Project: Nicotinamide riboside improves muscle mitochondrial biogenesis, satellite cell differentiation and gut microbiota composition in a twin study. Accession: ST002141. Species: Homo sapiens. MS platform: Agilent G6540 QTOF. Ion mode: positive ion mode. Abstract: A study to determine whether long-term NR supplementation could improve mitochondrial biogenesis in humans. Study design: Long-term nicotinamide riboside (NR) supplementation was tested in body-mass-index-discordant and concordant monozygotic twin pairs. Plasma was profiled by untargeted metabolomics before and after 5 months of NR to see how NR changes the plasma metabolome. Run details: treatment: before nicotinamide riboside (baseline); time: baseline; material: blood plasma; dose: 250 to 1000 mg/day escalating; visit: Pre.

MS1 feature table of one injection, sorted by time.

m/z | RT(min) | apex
129.102 | 5.51 | 1.1e3
380.334 | 5.51 | 8.7e2
266.172 | 5.51 | 8.4e2
401.131 | 5.51 | 5.4e2
336.313 | 5.51 | 4.8e2
407.072 | 5.51 | 4.8e2
156.112 | 5.51 | 4.5e2
199.127 | 5.52 | 1.1e3
182.985 | 5.52 | 7.7e2
502.199 | 5.52 | 6.8e2
212.142 | 5.52 | 6.2e2
390.107 | 5.52 | 5.5e2
731.524 | 5.52 | 5.4e2
209.136 | 5.52 | 4.7e2
251.186 | 5.53 | 9.7e2
425.364 | 5.53 | 5.0e2
488.267 | 5.53 | 4.9e2
212.174 | 5.53 | 4.6e2
208.134 | 5.54 | 7.2e2
135.043 | 5.54 | 5.9e2
167.011 | 5.54 | 5.0e2
173.129 | 5.55 | 1.3e3
384.344 | 5.55 | 4.8e2
333.299 | 5.55 | 4.4e2
548.495 | 5.56 | 5.1e2
147.984 | 5.56 | 5.0e2
469.388 | 5.56 | 4.4e2
428.384 | 5.56 | 4.4e2
160.181 | 5.57 | 1.2e3
237.232 | 5.57 | 5.4e2
336.309 | 5.57 | 5.3e2
513.419 | 5.57 | 4.6e2
398.033 | 5.58 | 1.9e3
420.013 | 5.58 | 1.5e3
316.981 | 5.58 | 9.9e2
143.049 | 5.58 | 8.0e2
139.053 | 5.58 | 4.5e2
120.048 | 5.58 | 4.2e2
382.378 | 5.59 | 1.4e3
148.004 | 5.59 | 1.2e3
441.996 | 5.59 | 1.0e3
278.124 | 5.59 | 8.8e2
449.198 | 5.59 | 8.5e2
256.263 | 5.59 | 4.4e2
282.279 | 5.59 | 4.1e2
203.102 | 5.60 | 6.6e2
150.112 | 5.60 | 5.4e2
62.929 | 5.60 | 4.9e2
493.223 | 5.61 | 5.0e2
152.073 | 5.61 | 4.3e2
435.321 | 5.62 | 5.9e2
383.393 | 5.62 | 5.9e2
784.526 | 5.62 | 4.1e2
592.317 | 5.63 | 1.7e3
80.948 | 5.63 | 5.7e2
166.087 | 5.63 | 4.9e2
125.032 | 5.64 | 6.2e2
90.976 | 5.65 | 1.4e3
199.129 | 5.65 | 1.3e3
230.096 | 5.65 | 7.9e2
250.178 | 5.65 | 7.5e2
173.079 | 5.65 | 6.6e2
636.339 | 5.65 | 6.3e2
509.220 | 5.65 | 6.3e2
559.515 | 5.65 | 6.1e2
89.060 | 5.65 | 4.1e2
413.265 | 5.66 | 1.6e3
158.964 | 5.66 | 1.3e3
144.063 | 5.66 | 1.1e3
362.925 | 5.66 | 1.0e3
216.921 | 5.66 | 6.0e2
377.322 | 5.66 | 5.4e2
217.155 | 5.67 | 1.0e3
439.380 | 5.67 | 6.1e2
227.171 | 5.67 | 6.0e2
90.055 | 5.68 | 8.4e2
425.365 | 5.68 | 5.3e2
316.320 | 5.68 | 5.1e2
229.156 | 5.68 | 4.2e2
377.141 | 5.69 | 2.1e3
421.168 | 5.69 | 1.2e3
56.049 | 5.69 | 1.1e3
309.227 | 5.69 | 9.0e2
784.526 | 5.69 | 6.2e2
479.213 | 5.69 | 5.4e2
409.372 | 5.69 | 4.2e2
251.185 | 5.70 | 1.1e3
483.407 | 5.70 | 8.2e2
256.264 | 5.70 | 6.4e2
147.982 | 5.71 | 5.5e2
195.184 | 5.71 | 4.2e2
312.362 | 5.72 | 1.1e3
538.544 | 5.72 | 4.6e2
266.222 | 5.72 | 4.6e2
557.446 | 5.72 | 4.5e2
378.324 | 5.72 | 4.3e2
310.311 | 5.73 | 1.9e3
516.388 | 5.73 | 6.0e2
527.437 | 5.73 | 5.4e2
571.461 | 5.73 | 5.2e2
